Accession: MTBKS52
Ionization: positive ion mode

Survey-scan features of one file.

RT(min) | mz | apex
4.68 | 171.994 | 1.5e1
4.69 | 540.246 | 2.9e1
4.69 | 305.976 | 1.5e1
4.69 | 110.021 | 1.1e1
4.71 | 464.130 | 6.7e1
4.74 | 141.963 | 4.3e1
4.75 | 110.018 | 1.3e1
4.77 | 145.931 | 1.3e1
4.77 | 100.506 | 1.2e1
4.78 | 479.117 | 4.1e1
4.78 | 141.958 | 3.9e1
4.78 | 111.981 | 1.8e1
4.79 | 321.059 | 6.5e1
4.81 | 169.982 | 1.2e1
4.82 | 207.067 | 2.2e1
4.84 | 375.002 | 3.8e1
4.85 | 855.145 | 5.0e1
4.85 | 596.185 | 1.3e1
4.85 | 854.146 | 3.7e1
4.85 | 815.200 | 3.1e1
4.86 | 177.053 | 5.6e1
4.86 | 764.177 | 2.8e1
4.86 | 428.070 | 2.4e1
4.87 | 782.661 | 2.5e1
4.87 | 810.124 | 2.3e1
4.88 | 1565.332 | 3.3e1
4.88 | 785.170 | 1.9e1
4.88 | 1263.355 | 1.6e1
4.89 | 1595.324 | 3.8e1
4.89 | 797.666 | 3.6e1
4.89 | 1594.354 | 3.4e1
4.89 | 798.178 | 3.2e1
4.89 | 414.069 | 1.9e1
4.90 | 773.477 | 5.2e1
4.90 | 648.077 | 3.4e1
4.91 | 385.130 | 4.2e1
4.91 | 186.959 | 4.1e1
4.91 | 114.968 | 1.3e1
4.92 | 112.959 | 1.6e1
4.92 | 115.964 | 1.6e1
4.93 | 463.123 | 2.0e1
4.94 | 595.161 | 3.5e1
4.94 | 182.975 | 1.2e1
4.96 | 207.067 | 6.4e1
4.96 | 567.172 | 3.5e1
4.97 | 141.959 | 4.1e1
4.97 | 111.983 | 2.4e1
4.99 | 624.268 | 1.2e1
4.99 | 159.964 | 1.2e1
5.01 | 594.266 | 2.5e1
5.01 | 112.957 | 1.8e1
5.01 | 169.979 | 1.5e1
5.02 | 207.105 | 2.6e1
5.03 | 158.001 | 1.6e1
5.05 | 112.017 | 2.2e1
5.06 | 186.957 | 3.4e1
5.06 | 655.188 | 2.8e1
5.07 | 609.174 | 6.7e1
5.07 | 100.511 | 1.2e1
5.09 | 509.130 | 4.6e1
5.09 | 141.961 | 4.1e1
5.09 | 531.105 | 1.5e1
5.09 | 182.983 | 1.2e1
5.10 | 579.168 | 2.7e1
5.10 | 154.989 | 1.3e1
5.11 | 145.931 | 1.9e1
5.11 | 110.019 | 1.6e1
5.12 | 163.060 | 1.1e1
5.12 | 186.956 | 5.2e1
5.12 | 169.985 | 1.5e1
5.12 | 110.015 | 1.4e1
5.14 | 595.171 | 3.8e1
5.14 | 158.004 | 1.6e1
5.15 | 100.507 | 1.2e1
5.18 | 799.168 | 3.2e1
5.19 | 115.965 | 2.0e1
5.20 | 433.120 | 3.1e1
5.20 | 112.019 | 1.7e1
5.21 | 100.510 | 1.4e1
5.22 | 433.103 | 3.4e1
5.22 | 503.176 | 2.8e1
5.22 | 323.123 | 1.2e1
5.23 | 123.041 | 2.1e1
5.24 | 401.156 | 2.5e1
5.24 | 111.982 | 2.0e1
5.24 | 105.035 | 1.7e1
5.25 | 100.507 | 1.6e1
5.26 | 182.977 | 1.1e1
5.27 | 861.191 | 4.3e1
5.27 | 111.980 | 1.8e1
5.27 | 114.972 | 1.1e1
5.29 | 154.994 | 1.4e1
5.30 | 1040.182 | 4.7e1
5.30 | 525.130 | 4.5e1
5.30 | 1007.257 | 3.9e1
5.30 | 354.092 | 2.4e1
5.31 | 636.059 | 1.7e1
5.31 | 634.109 | 1.3e1
5.32 | 829.182 | 7.3e1
5.32 | 214.181 | 6.0e1
5.33 | 469.047 | 1.9e1
5.34 | 507.115 | 6.9e1
5.34 | 799.152 | 1.8e1
5.35 | 191.144 | 2.9e1
5.36 | 133.101 | 1.7e1
5.38 | 112.965 | 2.1e1
5.38 | 158.005 | 1.1e1
5.39 | 186.959 | 4.8e1
5.40 | 169.984 | 1.5e1
5.42 | 158.000 | 1.2e1
5.43 | 100.508 | 1.5e1
5.44 | 115.965 | 1.7e1
5.45 | 100.510 | 1.4e1
5.46 | 741.200 | 1.3e1
5.47 | 659.194 | 5.6e1
5.49 | 112.014 | 2.9e1
5.50 | 495.138 | 1.8e1
5.51 | 128.951 | 6.3e1
5.52 | 771.216 | 2.4e1
5.52 | 149.952 | 1.1e1
5.53 | 711.194 | 3.4e1
5.54 | 111.982 | 2.8e1
5.54 | 671.197 | 2.2e1
5.56 | 835.263 | 2.3e1
5.56 | 139.979 | 1.5e1
5.56 | 143.956 | 1.3e1
5.58 | 111.987 | 2.3e1
5.61 | 112.959 | 1.7e1
5.61 | 159.968 | 1.3e1
5.62 | 141.959 | 5.0e1
5.64 | 720.222 | 3.9e1
5.65 | 741.208 | 1.1e1
5.66 | 599.303 | 2.5e1
5.66 | 115.962 | 1.9e1
5.67 | 114.968 | 1.4e1
5.69 | 141.961 | 4.4e1
5.71 | 145.939 | 1.4e1
5.73 | 579.129 | 2.8e1
5.73 | 711.177 | 2.7e1
5.74 | 771.213 | 3.8e1
5.74 | 229.145 | 1.5e1
5.75 | 157.999 | 1.6e1
5.76 | 141.959 | 4.9e1
5.76 | 110.017 | 2.0e1
5.76 | 100.509 | 1.7e1
5.76 | 159.965 | 1.6e1
5.77 | 111.986 | 2.2e1
5.78 | 112.957 | 1.5e1
5.79 | 330.076 | 2.1e1
5.80 | 579.134 | 5.7e1
5.80 | 171.993 | 1.5e1
5.82 | 114.969 | 1.4e1
5.83 | 145.932 | 1.6e1
5.83 | 143.958 | 1.3e1
5.87 | 159.968 | 1.4e1
5.87 | 227.019 | 1.4e1
5.88 | 141.959 | 4.7e1
5.88 | 111.978 | 2.2e1
5.88 | 169.979 | 1.7e1
5.91 | 775.199 | 1.5e1
5.92 | 121.031 | 2.0e1
5.92 | 143.962 | 1.2e1
5.93 | 111.983 | 2.3e1
5.94 | 115.965 | 2.1e1
5.94 | 340.132 | 1.2e1
5.94 | 158.008 | 1.3e1
5.94 | 111.520 | 1.2e1
5.96 | 689.200 | 1.2e1
5.96 | 112.957 | 1.1e1
5.97 | 241.884 | 1.2e1
6.00 | 169.976 | 1.7e1
6.00 | 158.004 | 1.1e1
6.02 | 171.996 | 1.5e1
6.03 | 110.017 | 2.1e1
6.05 | 100.508 | 1.7e1
6.06 | 775.209 | 3.0e1
6.07 | 660.211 | 1.3e1
6.08 | 112.959 | 1.4e1
6.09 | 117.936 | 1.4e1
6.11 | 111.986 | 2.8e1
6.11 | 671.190 | 2.4e1
6.11 | 169.977 | 1.3e1
6.11 | 114.969 | 1.1e1
6.12 | 115.963 | 1.6e1
6.14 | 690.205 | 3.9e1
6.14 | 629.140 | 2.1e1
6.14 | 184.978 | 1.2e1
6.15 | 111.983 | 2.3e1
6.15 | 711.194 | 1.4e1
6.16 | 117.939 | 1.1e1
6.16 | 128.952 | 7.3e1
6.18 | 159.965 | 1.4e1
6.20 | 145.932 | 2.2e1
6.20 | 114.970 | 1.4e1
6.21 | 342.310 | 3.1e1
6.21 | 169.977 | 1.7e1
6.21 | 156.971 | 1.5e1
6.22 | 141.960 | 5.1e1
6.22 | 186.956 | 5.1e1
6.23 | 128.950 | 6.2e1
6.26 | 316.160 | 1.3e1
6.27 | 236.937 | 1.3e1
6.28 | 145.936 | 2.4e1
6.29 | 186.956 | 5.2e1
6.31 | 430.123 | 3.2e1
6.31 | 159.969 | 1.6e1
6.33 | 115.965 | 2.2e1
6.34 | 111.983 | 3.1e1
6.34 | 154.990 | 1.4e1
6.34 | 303.881 | 1.1e1
6.35 | 145.935 | 1.8e1
6.36 | 442.264 | 1.1e1
6.38 | 156.965 | 1.7e1
6.40 | 143.961 | 1.2e1
6.43 | 102.097 | 1.1e1
6.44 | 115.965 | 2.1e1
6.46 | 114.965 | 1.4e1
6.50 | 114.971 | 1.9e1
6.50 | 111.519 | 1.1e1
6.51 | 139.989 | 1.5e1
6.52 | 145.928 | 1.4e1
6.53 | 100.011 | 1.2e1
6.57 | 258.896 | 1.3e1
6.58 | 114.974 | 1.3e1
6.58 | 241.885 | 1.1e1
6.59 | 171.990 | 1.6e1
6.60 | 171.999 | 1.2e1
6.60 | 549.314 | 2.0e1
6.60 | 158.002 | 1.3e1
6.61 | 800.307 | 1.2e1
6.64 | 115.966 | 2.3e1
6.66 | 141.960 | 5.2e1
6.66 | 169.975 | 1.8e1
6.67 | 111.981 | 2.3e1
6.67 | 301.248 | 1.1e1
6.68 | 100.508 | 2.0e1
6.69 | 102.011 | 1.3e1
6.69 | 156.967 | 1.3e1
6.70 | 111.518 | 1.1e1
6.74 | 157.998 | 1.4e1
6.74 | 149.950 | 1.4e1
6.76 | 141.962 | 5.3e1
6.78 | 110.020 | 2.0e1
6.78 | 115.962 | 1.7e1
6.79 | 112.013 | 4.0e1
6.79 | 169.978 | 2.0e1
6.79 | 171.990 | 1.4e1
6.82 | 241.879 | 1.4e1
6.86 | 139.989 | 1.7e1
6.87 | 112.017 | 3.4e1
6.87 | 154.994 | 1.4e1
6.87 | 184.984 | 1.1e1
6.88 | 114.968 | 1.7e1
6.90 | 115.965 | 2.2e1
6.92 | 145.932 | 1.9e1
6.92 | 111.517 | 1.2e1
6.93 | 171.994 | 2.1e1
6.94 | 186.957 | 5.8e1
6.94 | 117.935 | 1.5e1
6.95 | 100.509 | 2.2e1
6.97 | 143.959 | 1.7e1
6.98 | 111.984 | 3.1e1
6.98 | 557.156 | 1.3e1
6.98 | 258.890 | 1.7e1
6.99 | 139.987 | 1.9e1
6.99 | 100.507 | 1.6e1
6.99 | 158.008 | 1.5e1
6.99 | 149.952 | 1.2e1
7.00 | 497.142 | 2.3e1
7.05 | 141.962 | 5.8e1
7.05 | 100.510 | 2.2e1
7.06 | 156.977 | 1.6e1
7.07 | 154.982 | 2.0e1
7.07 | 182.979 | 1.9e1
7.11 | 112.959 | 1.8e1
7.11 | 171.991 | 1.5e1
7.12 | 145.932 | 2.1e1
7.14 | 385.148 | 3.9e1
7.14 | 843.227 | 3.0e1
7.14 | 111.986 | 2.8e1
7.14 | 133.101 | 1.5e1
7.15 | 383.153 | 4.0e1
7.15 | 712.352 | 1.4e1
7.15 | 135.109 | 1.3e1
7.15 | 266.062 | 4.3e1
7.15 | 159.115 | 1.7e1
7.15 | 241.884 | 1.5e1
7.16 | 196.134 | 1.3e1
7.18 | 182.977 | 1.5e1
7.18 | 557.157 | 1.2e1
7.20 | 497.141 | 2.6e1
7.20 | 145.927 | 2.0e1
7.22 | 169.977 | 2.0e1
7.22 | 158.004 | 1.2e1
7.25 | 186.960 | 5.3e1
7.25 | 241.889 | 1.7e1
7.26 | 114.979 | 1.3e1
7.26 | 171.999 | 1.2e1
7.26 | 139.985 | 2.3e1
7.26 | 661.281 | 1.4e1
7.26 | 156.972 | 1.4e1
7.27 | 111.519 | 1.5e1
7.28 | 145.931 | 1.6e1
7.31 | 112.966 | 1.8e1
7.31 | 114.973 | 1.6e1
7.33 | 142.977 | 1.2e1
7.37 | 112.959 | 2.1e1
7.37 | 112.520 | 1.2e1
7.37 | 172.979 | 1.2e1
7.39 | 171.994 | 1.9e1
7.41 | 258.887 | 1.7e1
7.42 | 145.933 | 2.4e1
7.42 | 100.506 | 2.2e1
7.42 | 303.890 | 1.6e1
7.44 | 139.984 | 2.1e1
7.46 | 159.962 | 2.0e1
7.49 | 241.876 | 1.7e1
7.52 | 186.955 | 5.5e1
7.53 | 115.968 | 2.0e1
7.53 | 156.974 | 1.2e1
7.56 | 714.398 | 6.9e1
7.56 | 366.145 | 6.8e1
7.57 | 366.153 | 5.6e1
7.57 | 387.168 | 3.6e1
7.57 | 177.130 | 2.9e1
7.57 | 717.408 | 2.5e1
7.57 | 213.152 | 2.2e1
7.57 | 147.118 | 2.1e1
7.58 | 385.169 | 4.5e1
7.58 | 159.112 | 2.6e1
7.58 | 167.140 | 1.2e1
7.58 | 143.958 | 1.2e1
7.58 | 253.072 | 1.2e1
7.59 | 165.126 | 3.1e1
7.59 | 481.317 | 1.4e1
7.60 | 171.999 | 1.5e1
7.61 | 186.959 | 5.6e1
7.63 | 145.931 | 1.4e1
7.63 | 369.185 | 1.2e1
7.64 | 126.959 | 1.1e1
7.65 | 133.099 | 2.1e1
7.65 | 601.309 | 1.3e1
7.65 | 119.086 | 1.3e1
7.66 | 180.148 | 2.6e1
7.66 | 184.979 | 1.7e1
7.67 | 197.152 | 5.6e1
7.67 | 269.083 | 4.6e1
7.67 | 598.308 | 4.6e1
7.67 | 482.233 | 4.5e1
7.67 | 135.120 | 1.4e1
7.67 | 105.069 | 1.1e1
7.68 | 279.090 | 6.0e1
7.68 | 171.990 | 1.3e1
7.69 | 115.964 | 2.0e1
7.69 | 268.074 | 1.8e1
7.69 | 186.960 | 5.4e1
7.69 | 169.982 | 2.1e1
7.69 | 162.136 | 1.9e1
7.70 | 100.509 | 2.4e1
7.70 | 156.968 | 1.3e1
7.71 | 271.081 | 3.2e1
7.71 | 273.076 | 1.2e1
7.72 | 143.961 | 1.8e1
7.73 | 238.065 | 6.2e1
7.73 | 111.520 | 1.7e1
7.74 | 140.998 | 1.4e1
7.75 | 114.971 | 1.6e1
7.76 | 145.927 | 1.8e1
7.77 | 156.976 | 2.0e1
7.77 | 157.997 | 1.5e1
7.82 | 158.007 | 1.3e1
7.84 | 115.968 | 2.6e1
7.84 | 112.517 | 1.3e1
7.85 | 241.882 | 1.7e1
7.85 | 303.886 | 1.5e1
7.86 | 187.953 | 1.1e1
7.89 | 682.273 | 1.6e1
7.89 | 532.288 | 1.2e1
7.91 | 639.247 | 3.4e1
7.91 | 257.225 | 3.4e1
7.91 | 169.974 | 2.1e1
7.91 | 156.969 | 1.6e1
7.91 | 679.275 | 1.5e1
7.91 | 112.015 | 4.9e1
7.91 | 547.295 | 1.4e1
7.91 | 112.515 | 1.1e1
7.92 | 141.960 | 5.8e1
7.92 | 112.955 | 1.9e1
7.93 | 638.236 | 3.4e1
7.93 | 111.519 | 1.7e1
7.94 | 531.299 | 3.2e1
7.94 | 169.981 | 2.4e1
7.95 | 607.300 | 4.2e1
7.96 | 114.970 | 1.6e1
7.98 | 607.310 | 4.2e1
8.01 | 639.233 | 2.4e1
8.01 | 171.988 | 2.0e1
8.02 | 141.956 | 4.9e1
8.02 | 115.964 | 2.1e1
8.02 | 241.879 | 2.0e1
